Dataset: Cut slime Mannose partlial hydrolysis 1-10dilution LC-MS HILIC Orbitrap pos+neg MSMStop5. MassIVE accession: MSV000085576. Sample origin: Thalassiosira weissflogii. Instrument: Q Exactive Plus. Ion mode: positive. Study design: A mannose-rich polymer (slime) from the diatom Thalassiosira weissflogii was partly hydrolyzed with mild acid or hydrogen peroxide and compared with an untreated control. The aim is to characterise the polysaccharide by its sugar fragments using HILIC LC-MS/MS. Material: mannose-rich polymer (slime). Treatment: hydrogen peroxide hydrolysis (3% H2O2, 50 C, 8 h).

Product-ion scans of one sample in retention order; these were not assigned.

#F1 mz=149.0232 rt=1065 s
64.928  53, 105.954  51, 121.029  121, 123.965  444, 124.968  47, 149.023  1000

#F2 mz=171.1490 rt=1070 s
72.045  166, 83.086  46, 89.071  449, 109.101  31, 153.091  22, 171.149  1000

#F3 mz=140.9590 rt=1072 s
68.049  17, 74.097  21, 77.094  15, 81.045  37, 95.061  16, 113.964  27, 116.972  259, 118.968  80, 121.040  123, 122.043  18, 123.056  22, 124.087  102, 139.050  64, 140.959  1000

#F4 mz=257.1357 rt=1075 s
57.071  19, 71.086  11, 72.082  11, 94.113  8, 98.985  14, 122.925  10, 131.064  11, 137.133  10, 144.174  15, 238.882  19, 239.884  10, 255.120  17, 255.252  19, 257.136  1000

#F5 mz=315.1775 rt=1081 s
103.039  12, 153.803  9, 178.916  12, 313.235  50, 315.177  1000

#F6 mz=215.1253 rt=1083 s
53.039  9, 57.071  17, 71.086  7, 78.956  8, 80.948  77, 88.076  13, 90.977  23, 95.050  19, 111.044  8, 141.000  104, 142.003  6, 155.070  17, 157.026  6, 158.027  67, 159.031  6, 173.081  17, 213.110  33, 213.146  8, 215.125  1000

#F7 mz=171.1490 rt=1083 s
72.045  167, 83.086  39, 89.071  394, 153.091  23, 171.149  1000

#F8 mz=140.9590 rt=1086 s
51.073  15, 74.097  35, 81.045  25, 95.061  21, 113.964  21, 116.972  216, 118.968  124, 121.040  94, 124.087  69, 139.050  57, 139.076  18, 140.959  1000

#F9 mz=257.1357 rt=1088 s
57.071  16, 71.086  16, 98.984  11, 123.056  15, 144.175  19, 197.115  11, 238.882  22, 240.132  11, 243.156  10, 255.119  23, 255.251  23, 257.136  1000

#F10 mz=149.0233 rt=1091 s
64.928  72, 105.954  32, 121.029  122, 123.965  537, 124.968  59, 146.980  16, 149.023  1000

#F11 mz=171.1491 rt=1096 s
72.045  185, 83.086  33, 89.072  450, 109.102  28, 125.096  26, 153.091  29, 171.149  1000

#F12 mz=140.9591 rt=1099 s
57.936  21, 68.050  23, 74.097  61, 81.045  25, 113.964  31, 116.972  260, 118.968  101, 121.040  128, 123.055  18, 124.087  112, 139.051  57, 140.959  1000

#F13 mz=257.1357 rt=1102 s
57.071  13, 71.086  15, 73.945  10, 98.985  14, 140.145  11, 144.175  13, 171.063  12, 197.114  14, 232.782  11, 238.883  21, 255.120  24, 255.251  20, 257.136  1000

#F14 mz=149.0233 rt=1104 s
64.928  65, 105.954  38, 121.029  115, 123.965  550, 124.968  62, 146.980  17, 149.023  1000

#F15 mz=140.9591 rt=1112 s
74.097  63, 81.045  28, 98.962  19, 113.964  31, 116.972  295, 117.970  15, 118.968  85, 121.040  118, 123.056  20, 124.087  140, 125.072  14, 139.051  34, 140.959  1000

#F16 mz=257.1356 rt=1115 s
57.070  12, 71.086  16, 118.928  10, 123.055  11, 144.175  47, 185.973  9, 192.803  10, 211.983  11, 219.985  12, 238.882  22, 255.119  19, 255.251  12, 257.136  1000

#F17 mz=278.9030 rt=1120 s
59.050  12, 87.044  6, 101.060  6, 140.959  111, 141.959  12, 142.956  6, 149.023  71, 162.941  28, 260.892  11, 277.178  12, 278.903  1000

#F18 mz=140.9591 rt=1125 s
59.928  13, 68.051  21, 72.081  12, 74.097  69, 81.045  29, 108.105  15, 111.000  17, 113.964  26, 116.972  225, 118.967  129, 121.040  81, 124.087  119, 139.050  34, 140.959  1000

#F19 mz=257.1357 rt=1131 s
51.978  11, 57.071  21, 98.985  13, 122.925  13, 123.055  20, 134.035  12, 139.185  13, 144.175  25, 155.145  12, 163.007  11, 183.134  12, 217.949  12, 238.882  20, 255.121  28, 255.251  19, 257.136  1000

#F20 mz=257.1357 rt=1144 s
50.936  10, 53.080  10, 57.071  13, 71.086  14, 95.086  14, 98.985  23, 111.044  11, 123.055  19, 144.175  23, 145.983  11, 158.185  12, 238.881  42, 255.121  26, 257.136  1000

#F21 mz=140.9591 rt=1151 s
74.097  35, 81.045  30, 95.060  31, 113.964  30, 116.972  216, 118.968  93, 121.040  82, 123.055  19, 124.087  114, 139.050  32, 139.123  15, 140.959  1000

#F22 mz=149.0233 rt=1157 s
64.928  59, 105.954  46, 121.029  122, 123.965  509, 124.968  40, 146.981  16, 149.023  1000

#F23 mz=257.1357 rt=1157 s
71.086  26, 72.082  15, 98.985  22, 136.057  13, 144.175  21, 197.114  16, 223.135  13, 238.882  31, 240.087  13, 255.121  20, 255.251  28, 257.136  1000

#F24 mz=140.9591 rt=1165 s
66.881  43, 66.885  30, 74.097  33, 81.045  24, 95.061  29, 98.961  22, 116.972  245, 118.968  136, 121.040  115, 123.056  15, 124.087  115, 139.050  67, 140.959  1000

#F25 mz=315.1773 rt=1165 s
106.129  9, 106.138  9, 255.158  13, 256.890  11, 299.917  9, 313.235  53, 315.177  1000

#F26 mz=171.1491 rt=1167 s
72.045  176, 83.086  38, 89.071  459, 109.101  29, 125.096  14, 153.091  31, 171.149  1000

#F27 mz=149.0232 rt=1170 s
64.928  55, 105.954  39, 121.029  121, 123.965  524, 124.968  45, 146.981  18, 149.023  1000

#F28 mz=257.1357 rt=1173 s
52.988  12, 57.071  14, 61.005  11, 71.086  13, 89.076  10, 114.947  11, 123.055  17, 139.869  10, 144.174  24, 171.063  11, 179.174  11, 238.881  20, 255.121  22, 255.251  23, 257.136  1000

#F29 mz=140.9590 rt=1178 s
66.924  47, 66.928  33, 72.082  20, 72.096  16, 74.097  31, 81.045  27, 95.050  17, 113.964  25, 116.972  234, 118.967  91, 121.040  145, 124.087  128, 139.050  27, 140.959  1000

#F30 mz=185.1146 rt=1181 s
57.071  54, 107.086  67, 109.102  83, 111.080  57, 114.957  351, 115.955  72, 115.964  286, 116.952  92, 116.972  94, 117.980  413, 119.976  51, 121.102  57, 123.117  94, 125.022  52, 132.967  262, 143.960  58, 161.969  197, 162.968  105, 162.993  70, 167.107  307, 183.136  55, 185.115  1000
